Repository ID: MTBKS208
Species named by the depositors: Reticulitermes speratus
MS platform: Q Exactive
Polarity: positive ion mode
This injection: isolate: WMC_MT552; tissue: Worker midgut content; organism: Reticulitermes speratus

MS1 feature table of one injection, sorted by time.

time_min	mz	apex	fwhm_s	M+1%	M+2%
8.93	398.326	4.9e4	17	-	-
8.93	295.227	4.7e4	14	-	-
8.93	638.330	3.3e4	10	-	-
8.93	343.174	2.5e4	111	-	-
8.93	960.595	2.5e4	21	-	-
8.93	349.892	2.2e4	9	-	-
8.96	291.253	1.3e5	10	21	-
8.96	312.253	4.8e4	9	-	-
8.96	614.330	3.2e4	11	-	-
8.99	597.303	3.4e4	13	-	-
8.99	416.267	2.1e4	11	-	-
9.02	356.279	1.2e5	11	20	-
9.02	401.262	4.8e4	21	59	-
9.02	389.112	2.5e4	15	-	-
9.02	380.949	2.4e4	80	-	-
9.08	301.891	2.1e4	173	-	-
9.17	318.219	7.2e4	11	-	-
9.17	322.274	5.4e4	50	-	-
9.17	319.227	4.2e4	9	-	-
9.17	239.143	2.3e4	35	-	-
9.20	784.490	2.6e4	30	-	-
9.20	474.136	2.4e4	22	-	-
9.22	298.274	2.6e4	9	-	-
9.26	304.266	4.2e4	31	-	-
9.26	287.238	2.6e4	10	-	-
9.26	346.939	2.3e4	42	-	-
9.28	288.993	2.9e4	23	-	-
9.28	274.018	2.2e4	28	-	-
9.31	395.277	3.7e4	139	-	-
9.35	300.290	6.2e4	12	-	-
9.35	282.279	3.4e4	17	-	-
9.35	431.291	3.3e4	10	-	-
9.35	304.234	2.6e4	24	-	-
9.37	371.316	2.5e4	58	-	-
9.41	436.342	2.8e4	62	-	-
9.41	504.320	2.5e4	7	-	-
9.43	323.957	2.1e4	50	-	-
9.48	334.251	3.6e4	10	-	-
9.48	251.047	2.2e4	127	-	-
9.51	343.284	2.8e4	81	-	-
9.54	295.227	4.6e4	12	-	-
9.54	828.516	2.8e4	54	-	-
9.54	687.202	2.2e4	18	-	-
9.57	555.354	2.9e4	34	-	-
9.57	784.491	2.5e4	83	-	-
9.63	322.029	2.3e4	24	-	-
9.63	385.991	2.3e4	45	-	-
9.70	609.389	3.3e4	39	-	-
9.70	313.216	2.9e4	9	-	-
9.76	269.190	7.9e4	12	25	-
9.76	676.298	2.7e4	236	-	-
9.79	237.164	4.3e4	118	-	-
9.86	298.274	9.1e4	14	20	-
9.89	300.290	5.1e4	11	-	-
9.89	372.347	5.0e4	11	-	-
9.89	280.264	4.8e4	12	26	-
9.89	282.279	3.7e4	14	-	-
9.92	334.250	4.2e4	9	-	-
10.02	403.233	1.2e5	11	-	-
10.02	425.215	3.9e4	16	-	-
10.05	294.149	2.3e4	86	-	-
10.05	325.921	2.2e4	29	-	-
10.08	424.342	8.6e4	13	-	-
10.08	336.955	2.2e4	86	-	-
10.11	349.997	2.2e4	69	-	-
10.14	668.074	2.6e4	9	-	-
10.17	361.993	3.0e4	73	-	-
10.17	320.234	2.7e4	9	-	-
10.19	334.912	2.4e4	47	-	-
10.22	740.464	3.0e4	75	-	-
10.26	320.256	6.1e4	11	-	-
10.26	343.332	5.4e4	6	-	-
10.26	263.237	4.6e4	14	-	-
10.26	281.247	2.4e4	66	-	-
10.29	415.342	4.4e4	202	-	-
10.29	304.266	4.3e4	24	-	-
10.29	336.230	4.0e4	9	-	-
10.29	297.242	3.1e4	22	-	-
10.29	380.949	2.2e4	23	-	-
10.37	426.358	5.1e4	9	-	-
10.47	293.986	2.2e4	20	-	-
10.47	414.270	2.1e4	48	-	-
10.49	383.291	3.6e4	9	-	-
10.49	687.203	2.2e4	34	-	-
10.49	371.290	2.2e4	24	-	-
10.56	761.221	2.7e4	103	-	-
10.59	355.877	7.6e4	10	24	64
10.59	287.889	6.5e4	10	-	-
10.59	234.957	5.4e4	131	-	-
10.59	336.909	4.7e4	12	-	-
10.59	243.043	3.2e4	27	-	-
10.59	406.817	2.6e4	30	-	-
10.59	349.947	2.4e4	38	-	-
10.59	354.880	2.4e4	35	-	-
10.59	302.305	2.4e4	8	-	-
10.59	304.006	2.1e4	80	-	-
10.62	339.904	8.4e4	201	-	-
10.62	271.916	8.1e4	167	-	-
10.62	331.974	7.0e4	78	-	-
10.62	404.816	5.4e4	8	-	-
10.62	375.863	4.4e4	15	-	-
10.62	766.531	4.4e4	14	-	-
10.62	382.838	4.0e4	31	-	-
10.62	366.865	3.9e4	25	-	-
10.62	358.995	3.6e4	23	-	-
10.62	224.012	3.5e4	27	-	-
10.62	326.920	3.2e4	40	-	-
10.62	347.946	3.1e4	21	-	-
10.62	388.844	2.9e4	16	-	-
10.62	485.834	2.7e4	15	-	-
10.62	407.891	2.6e4	19	-	-
10.62	369.928	2.4e4	17	-	-
10.62	374.865	2.3e4	44	-	-
10.62	332.037	2.3e4	50	-	-
10.62	289.889	2.2e4	80	-	-
10.62	320.207	2.2e4	20	-	-
10.65	570.458	2.3e4	12	-	-
10.69	326.378	6.1e4	10	-	-
10.69	426.358	4.4e4	11	-	-
10.69	397.331	3.5e4	70	-	-
10.69	332.911	2.8e4	48	-	-
10.72	304.266	4.3e4	18	-	-
10.72	499.205	2.8e4	211	-	-
10.75	722.506	3.8e4	16	-	-
10.75	273.917	2.4e4	64	-	-
10.78	362.878	2.1e4	61	-	-
10.81	436.342	3.1e4	26	-	-
10.84	259.079	7.8e4	1035	-	-
10.84	323.932	2.3e4	101	-	-
10.86	678.479	4.9e4	15	-	-
10.86	833.241	2.6e4	53	-	-
10.86	343.899	2.2e4	87	-	-
10.86	284.936	2.2e4	85	-	-
10.89	394.329	2.9e4	8	-	-
10.89	309.164	2.5e4	92	-	-
10.91	354.337	3.1e4	6	-	-
10.95	634.453	4.5e4	17	41	-
10.98	386.254	2.4e4	110	-	-
11.01	277.939	2.2e4	141	-	-
11.04	437.324	3.4e4	87	-	-
11.07	373.285	8.5e4	10	-	-
11.07	590.426	6.1e4	14	37	-
11.07	659.271	4.1e4	106	-	-
11.09	267.009	3.1e4	85	-	-
11.09	393.066	2.7e4	166	-	-
11.09	343.284	2.5e4	48	-	-
11.09	311.946	2.5e4	35	-	-
11.09	432.280	2.5e4	40	-	-
11.09	377.019	2.3e4	31	-	-
11.13	302.305	5.4e4	10	-	-
11.13	681.254	2.6e4	26	-	-
11.13	512.330	2.3e4	10	-	-
11.15	296.971	2.5e4	36	-	-
11.15	226.159	2.2e4	56	-	-
11.15	379.750	2.1e4	23	-	-
11.18	478.293	8.9e4	12	24	-
11.18	330.009	2.4e4	43	-	-
11.20	546.400	4.5e4	15	47	-
11.26	371.290	6.3e4	10	-	-
11.26	502.374	3.8e4	16	45	-
11.30	327.953	2.5e4	56	-	-
11.33	341.352	4.7e4	16	-	-
11.35	400.342	6.0e4	11	-	-
11.38	458.348	3.6e4	16	-	-
11.38	392.994	2.3e4	16	-	-
11.42	367.967	2.6e4	48	-	-
11.42	401.763	2.5e4	34	-	-
11.42	322.029	2.5e4	60	-	-
11.44	446.291	5.7e4	53	-	-
11.44	298.877	3.5e4	30	-	-
11.44	362.878	2.1e4	26	-	-
11.47	327.337	3.9e4	11	-	-
11.47	304.189	2.9e4	8	-	-
11.50	414.322	3.1e4	13	-	-
11.50	411.252	2.3e4	37	-	-
11.56	429.264	4.5e4	41	29	-
11.56	335.222	2.2e4	69	-	-
11.59	520.339	7.1e4	17	36	-
11.62	283.206	1.3e5	11	23	-
11.62	406.817	2.1e4	55	-	-
11.64	555.354	2.7e4	46	-	-
11.64	320.207	2.4e4	103	-	-
11.64	293.986	2.3e4	30	-	-
11.68	251.047	2.2e4	31	-	-
11.74	431.288	5.7e4	12	-	-
11.74	512.331	3.5e4	44	-	-
11.74	616.346	3.2e4	10	-	-
11.74	599.320	2.3e4	10	-	-
11.76	455.288	7.5e4	10	43	-
11.76	732.547	3.0e4	21	-	-
11.76	425.914	2.5e4	89	-	-
11.78	286.927	3.5e4	30	-	-
11.78	471.263	3.3e4	8	-	-
11.78	681.253	2.5e4	38	-	-
11.78	433.842	2.4e4	153	-	-
11.78	645.498	2.3e4	10	-	-
11.84	688.521	4.0e4	23	-	-
11.88	400.342	1.3e5	14	-	-
11.91	374.865	2.4e4	34	-	-
11.94	402.358	1.1e5	10	-	-
11.94	228.232	6.2e4	30	-	-
11.94	644.495	5.9e4	21	-	-
11.94	833.241	3.2e4	96	-	-
11.94	320.944	2.5e4	25	-	-
11.94	299.258	2.5e4	38	-	-
11.94	273.917	2.2e4	98	-	-
11.97	530.288	1.3e5	11	33	-
12.01	371.316	2.1e4	58	-	-
12.04	278.248	1.2e5	9	28	-
12.04	696.438	5.7e4	69	-	-
12.04	478.293	4.4e4	7	-	-
12.04	332.911	2.8e4	18	-	-
12.04	347.946	2.7e4	38	-	-
12.04	243.043	2.7e4	22	-	-
12.04	450.826	2.2e4	34	-	-
12.06	600.469	7.7e4	25	41	-
12.06	435.322	5.2e4	9	-	-
12.06	315.232	2.5e4	9	-	-
12.06	960.594	2.4e4	10	-	-
12.10	496.340	3.9e4	12	-	-
12.10	234.947	2.8e4	37	-	-
12.12	334.311	7.1e4	9	-	-
12.12	380.017	3.2e4	27	-	-
12.21	401.764	2.8e4	57	-	-
12.24	269.099	1.0e5	12	-	-
12.24	556.442	9.9e4	25	43	-
12.24	528.270	7.3e4	10	-	-
12.24	382.838	2.8e4	105	-	-
12.26	790.589	3.0e4	60	-	-
12.26	784.491	2.3e4	45	-	-
12.30	512.331	3.2e4	10	-	-
12.30	348.071	2.8e4	92	-	-
12.32	223.148	1.2e5	1402	-	-
12.32	238.064	5.0e4	451	-	-
12.32	271.144	2.2e4	57	-	-
12.35	512.416	1.3e5	25	32	-
12.35	513.842	3.9e4	11	-	-
12.35	359.890	2.8e4	70	-	-
12.35	359.947	2.8e4	20	-	-
12.35	316.940	2.5e4	20	-	-
12.42	732.547	3.0e4	8	-	-
12.45	304.266	4.5e4	78	-	-
12.45	622.408	3.2e4	25	-	-
12.45	289.889	2.4e4	35	-	-
12.48	468.390	1.2e5	27	33	-
12.48	387.952	2.6e4	62	-	-
12.51	688.521	4.1e4	10	-	-
12.51	468.805	2.9e4	9	-	-
12.51	724.440	2.2e4	36	-	-
12.54	480.234	3.1e4	36	-	-
12.54	309.164	2.2e4	90	-	-
12.60	328.285	3.2e4	40	-	-
12.62	241.216	2.3e4	74	-	-
12.64	424.363	1.2e5	15	24	-
12.70	644.495	4.8e4	12	-	-
12.70	304.266	4.3e4	23	-	-
12.70	533.843	3.7e4	32	-	-
12.70	251.037	2.1e4	97	-	-
12.73	278.248	5.4e4	11	-	-
12.73	356.076	2.9e4	42	-	-
12.73	397.306	2.6e4	12	-	-
12.73	328.011	2.5e4	39	-	-
12.76	380.337	5.5e4	15	-	-
12.76	349.947	2.4e4	99	-	-
12.79	600.468	4.7e4	12	-	-
12.79	395.400	4.4e4	10	-	-
12.79	438.343	2.7e4	7	-	-
12.82	331.915	2.9e4	98	-	-
12.82	384.838	2.5e4	77	-	-
12.82	252.147	2.2e4	22	-	-
12.85	676.298	2.3e4	103	-	-
12.88	352.321	3.6e4	5	-	-
12.88	306.894	2.5e4	40	-	-
12.90	556.442	5.5e4	12	-	-
12.90	315.141	2.9e4	38	-	-
12.93	393.066	2.5e4	111	-	-
12.93	761.221	2.5e4	72	-	-
12.93	379.751	2.4e4	14	-	-
12.96	251.143	1.2e5	1366	-	-
12.96	828.516	2.2e4	24	-	-
12.96	687.202	2.1e4	22	-	-
12.98	282.279	4.2e4	103	-	-
12.98	240.930	3.2e4	35	-	-
12.98	492.365	2.3e4	15	-	-
12.98	349.997	2.3e4	52	-	-
12.98	301.891	2.2e4	20	-	-
13.02	385.306	1.0e5	12	34	-
13.02	414.270	3.0e4	34	-	-
13.02	565.363	2.9e4	217	-	-
13.02	681.253	2.4e4	30	-	-
13.02	794.324	2.3e4	25	-	-
13.04	512.416	7.2e4	11	-	-
13.04	269.063	4.5e4	120	-	-
13.04	790.589	3.0e4	39	-	-
13.04	334.310	2.7e4	9	-	-
13.08	325.921	2.3e4	58	-	-
13.13	430.246	3.6e4	12	-	-
13.13	703.540	2.2e4	20	-	-
13.16	287.074	6.3e4	854	-	-
13.16	275.258	3.9e4	13	-	-
13.16	384.838	2.7e4	69	-	-
13.16	345.940	2.5e4	67	-	-
13.16	425.915	2.4e4	59	-	-
13.16	784.491	2.3e4	18	-	-
13.16	379.098	2.2e4	29	-	-
13.18	323.932	2.6e4	13	-	-
13.18	350.892	2.2e4	37	-	-
13.21	468.390	7.4e4	12	-	-
13.21	254.248	4.2e4	12	-	-
13.21	320.207	2.2e4	23	-	-
13.21	360.192	2.2e4	24	-	-
13.30	304.266	4.6e4	50	-	-
13.30	414.358	2.2e4	11	-	-
13.30	264.961	2.2e4	11	-	-
13.32	513.843	2.6e4	58	-	-
13.35	424.363	6.6e4	12	-	-
13.35	401.764	2.9e4	16	-	-
13.35	834.240	2.6e4	87	-	-
13.37	354.337	3.2e4	13	-	-
13.37	463.131	3.2e4	9	-	-
13.40	480.157	4.1e4	25	-	-
13.40	335.222	2.5e4	37	-	-
13.43	436.342	2.3e4	26	-	-
13.45	790.589	5.8e4	27	-	-
13.45	299.258	2.7e4	198	-	-
13.45	376.319	2.6e4	10	-	-
13.48	380.337	5.7e4	10	-	-
13.51	246.170	2.4e4	28	-	-
13.53	761.222	2.5e4	43	-	-
13.53	747.567	2.4e4	30	-	-
13.53	289.063	2.2e4	110	-	-
13.57	347.946	2.8e4	32	-	-
13.57	367.967	2.4e4	151	-	-
13.57	320.944	2.4e4	42	-	-
13.60	423.262	4.9e4	15	-	-
13.60	437.324	3.1e4	40	-	-
13.62	746.563	5.9e4	29	-	-
13.62	585.296	2.4e4	30	-	-
13.62	560.311	2.3e4	9	-	-
13.66	496.340	9.5e4	15	25	-
13.66	702.537	8.3e4	33	50	-
13.66	336.311	7.0e4	12	-	-
13.66	544.338	6.4e4	12	-	-
13.66	872.544	4.6e4	23	-	-
13.66	319.284	3.8e4	9	-	-
13.66	960.594	3.1e4	14	-	-
13.66	422.290	2.8e4	42	-	-
13.66	342.264	2.7e4	18	-	-
13.69	408.292	6.0e4	15	-	-
13.69	371.316	2.5e4	204	-	-
13.69	304.234	2.4e4	13	-	-
13.72	254.212	2.2e4	16	-	-
13.75	330.008	2.7e4	78	-	-
13.78	281.081	2.3e4	37	-	-
13.80	275.258	6.6e4	10	-	-
13.80	292.284	4.7e4	12	-	-
13.83	658.510	1.1e5	32	36	-
13.83	435.322	5.0e4	10	-	-
13.86	401.764	2.7e4	10	-	-
13.86	315.141	2.5e4	145	-	-
13.89	333.974	3.4e4	76	-	-
13.89	326.305	2.6e4	7	-	-
13.92	323.957	2.3e4	37	-	-
14.00	304.266	4.2e4	16	-	-
14.00	382.838	2.5e4	43	-	-
14.03	784.491	2.4e4	28	-	-
14.03	404.817	2.3e4	24	-	-
14.07	834.240	2.6e4	28	-	-
14.09	376.319	7.7e4	9	-	-
14.09	355.106	2.3e4	18	-	-
14.12	502.291	7.8e4	13	-	-
14.12	358.995	2.7e4	20	-	-
14.16	653.416	2.9e4	66	-	-
14.16	372.883	2.4e4	52	-	-
14.19	330.966	7.4e4	222	-	-
14.19	289.274	2.9e4	39	-	-
14.21	306.300	3.0e4	52	-	-
14.21	408.332	2.6e4	10	-	-
14.25	433.379	1.1e5	10	31	-
14.25	615.487	5.9e4	32	-	-
14.27	476.307	3.2e4	74	-	-
14.27	326.920	2.3e4	48	-	-
14.30	335.222	2.6e4	62	-	-
14.30	414.270	2.2e4	77	-	-
14.30	273.917	2.2e4	9	-	-
14.33	223.097	3.8e4	204	-	-
14.36	304.234	2.4e4	14	-	-
14.42	401.262	5.4e4	17	-	-
14.48	336.326	6.1e4	9	-	-
14.48	436.342	2.5e4	73	-	-
14.50	354.880	2.2e4	150	-	-
14.53	687.202	2.8e4	41	-	-
14.53	544.338	2.4e4	11	-	-
14.53	380.017	2.2e4	134	-	-
14.56	480.234	2.6e4	31	-	-
14.59	527.435	6.5e4	32	-	-
14.59	374.303	4.0e4	11	-	-
14.63	401.764	2.8e4	21	-	-
14.63	304.190	2.3e4	82	-	-
14.66	359.947	2.7e4	50	-	-
